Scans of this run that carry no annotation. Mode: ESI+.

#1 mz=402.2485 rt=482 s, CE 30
1. 53.3627 / 98
2. 65.8044 / 85
3. 249.0994 / 100
4. 290.2766 / 86
5. 368.4532 / 100

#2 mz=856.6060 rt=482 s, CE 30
1. 133.5839 / 4
2. 137.5740 / 4
3. 142.7943 / 5
4. 184.0733 / 100
5. 236.4427 / 3
6. 634.1002 / 4

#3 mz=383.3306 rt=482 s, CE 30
1. 135.8732 / 26
2. 276.1161 / 22
3. 300.9333 / 22
4. 383.3300 / 100

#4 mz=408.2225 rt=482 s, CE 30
1. 52.2316 / 73
2. 92.3361 / 90
3. 105.6769 / 88
4. 172.4669 / 100

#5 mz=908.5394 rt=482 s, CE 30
1. 108.0165 / 17
2. 146.9813 / 25
3. 184.0741 / 36
4. 348.8214 / 19
5. 352.7327 / 17
6. 643.4687 / 100
7. 767.4614 / 22
8. 826.5441 / 52

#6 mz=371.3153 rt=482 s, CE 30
1. 51.9326 / 78
2. 59.5348 / 98
3. 67.1494 / 100
4. 69.2804 / 77
5. 72.0345 / 83
6. 88.1120 / 93
7. 100.4620 / 72
8. 100.5239 / 75
9. 109.4410 / 88
10. 162.5850 / 79
11. 238.3976 / 75
12. 246.3282 / 96

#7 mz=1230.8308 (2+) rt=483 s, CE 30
1. 179.2854 / 18
2. 184.0728 / 100
3. 234.3061 / 18
4. 280.6836 / 17
5. 604.0577 / 17
6. 644.4695 / 19
7. 711.9948 / 17

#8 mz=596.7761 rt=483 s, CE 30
1. 166.0814 / 72
2. 202.1073 / 100
3. 308.8282 / 65
4. 347.0279 / 62
5. 526.8298 / 64

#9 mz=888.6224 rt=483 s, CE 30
1. 133.8608 / 10
2. 184.0732 / 100
3. 275.9968 / 12
4. 397.8904 / 10

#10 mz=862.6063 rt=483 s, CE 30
1. 184.0731 / 100
2. 804.5529 / 6

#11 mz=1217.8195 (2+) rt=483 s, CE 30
1. 184.0733 / 100
2. 185.0767 / 7
3. 338.9896 / 5
4. 493.6063 / 5
5. 502.3328 / 8
6. 524.3135 / 14
7. 621.4913 / 7
8. 643.4688 / 34
9. 644.4727 / 8
10. 767.4603 / 13
11. 804.5570 / 11
12. 805.5618 / 8
13. 826.5308 / 24
14. 827.5379 / 16
15. 1071.4304 / 6

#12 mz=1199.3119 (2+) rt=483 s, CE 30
1. 184.0730 / 100
2. 185.0766 / 8
3. 262.7591 / 5
4. 524.3134 / 17
5. 525.3140 / 7
6. 605.4578 / 8
7. 643.4699 / 19
8. 644.4789 / 7
9. 729.4315 / 6
10. 788.5146 / 6
11. 826.5416 / 14
12. 827.5462 / 11
13. 1024.0261 / 6

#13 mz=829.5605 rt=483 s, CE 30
1. 124.9997 / 2
2. 146.9816 / 1
3. 184.0732 / 100
4. 645.4775 / 1
5. 646.4819 / 2

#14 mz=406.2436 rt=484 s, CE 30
1. 74.6808 / 78
2. 75.1696 / 94
3. 91.4914 / 92
4. 91.8906 / 87
5. 161.7406 / 82
6. 323.9418 / 100
7. 324.2216 / 91

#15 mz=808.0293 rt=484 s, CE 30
1. 86.0963 / 4
2. 87.0998 / 1
3. 124.9995 / 3
4. 184.0732 / 100
5. 185.0766 / 35
6. 186.0777 / 26
7. 187.0809 / 3

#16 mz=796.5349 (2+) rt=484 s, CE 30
1. 155.9075 / 3
2. 157.1041 / 3
3. 184.0731 / 100
4. 185.0770 / 7
5. 313.2732 / 5
6. 402.1357 / 4
7. 428.0417 / 4
8. 524.3140 / 8
9. 597.4863 / 6
10. 605.4673 / 7
11. 605.5891 / 4
12. 606.4634 / 5
13. 642.2584 / 4
14. 643.4732 / 13
15. 644.4688 / 4
16. 729.4457 / 5
17. 788.5173 / 6

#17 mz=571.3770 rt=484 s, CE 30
1. 67.0375 / 54
2. 89.0592 / 100
3. 133.0848 / 69
4. 244.9399 / 59

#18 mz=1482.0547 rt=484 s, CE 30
1. 184.0732 / 100
2. 185.0763 / 1
3. 198.0903 / 1
4. 255.1907 / 1
5. 716.5220 / 6
6. 730.4921 / 1
7. 766.5391 / 6
8. 824.7321 / 1

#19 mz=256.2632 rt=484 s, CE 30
1. 61.9330 / 20
2. 117.2556 / 22
3. 256.2633 / 100

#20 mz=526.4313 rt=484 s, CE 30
1. 82.4136 / 37
2. 89.0594 / 100
3. 133.0860 / 89
4. 168.7692 / 36
5. 327.1994 / 39

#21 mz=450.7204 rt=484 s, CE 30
1. 54.2647 / 83
2. 64.7290 / 100
3. 69.2215 / 97
4. 88.1117 / 89
5. 89.5537 / 82
6. 99.8052 / 93
7. 184.3917 / 87
8. 311.8698 / 93

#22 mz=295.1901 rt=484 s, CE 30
1. 86.5673 / 90
2. 90.6410 / 97
3. 100.3996 / 86
4. 122.3219 / 100
5. 178.4239 / 83
6. 272.2247 / 92

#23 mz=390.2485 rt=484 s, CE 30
1. 50.6580 / 15
2. 131.4613 / 13
3. 149.0233 / 100
4. 167.0341 / 17
5. 196.6570 / 14

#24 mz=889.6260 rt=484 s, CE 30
1. 125.9956 / 18
2. 126.9250 / 17
3. 166.8321 / 20
4. 184.0732 / 100
5. 329.8443 / 20

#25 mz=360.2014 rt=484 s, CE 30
1. 54.8024 / 89
2. 60.0665 / 85
3. 68.8291 / 94
4. 96.3259 / 90
5. 100.5273 / 95
6. 122.3621 / 92
7. 235.1766 / 100
8. 242.1497 / 97

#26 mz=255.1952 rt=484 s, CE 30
1. 70.0757 / 58
2. 97.0651 / 100
3. 155.1085 / 71
4. 191.0165 / 58
5. 212.7508 / 55

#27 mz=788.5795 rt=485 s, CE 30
1. 84.0806 / 2
2. 86.0962 / 21
3. 95.0853 / 1
4. 123.1164 / 3
5. 146.9816 / 57
6. 166.1589 / 1
7. 184.0731 / 13
8. 184.1701 / 1
9. 202.1070 / 2
10. 216.1233 / 2
11. 285.1804 / 2
12. 299.2580 / 5
13. 487.2225 / 4
14. 583.4721 / 11
15. 605.4534 / 100
16. 606.4569 / 11
17. 729.4455 / 33
18. 730.4482 / 3

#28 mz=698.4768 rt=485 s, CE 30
1. 78.1490 / 50
2. 558.4598 / 100

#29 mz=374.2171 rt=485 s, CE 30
1. 53.8194 / 76
2. 59.2395 / 86
3. 65.1036 / 78
4. 73.3974 / 82
5. 102.6939 / 70
6. 146.0117 / 100
7. 221.2049 / 78

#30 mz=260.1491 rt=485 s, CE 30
1. 52.3369 / 83
2. 52.8982 / 82
3. 55.1960 / 100
4. 56.4175 / 84
5. 63.9818 / 87
6. 75.7581 / 91

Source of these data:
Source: Caenorhabditis elegans
Acquired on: Thermo Orbitrap ID-X Tribrid
Sample: material: whole worms (day 1 adults); genotype: osm-8(dr170) ptr-23(dr180) double mutant; medium: NGM plates with OP50, 51 mM NaCl; method: positive mode lipidomics, C18; time: day 1 adult; sample source: C.Elegans tissue
Title: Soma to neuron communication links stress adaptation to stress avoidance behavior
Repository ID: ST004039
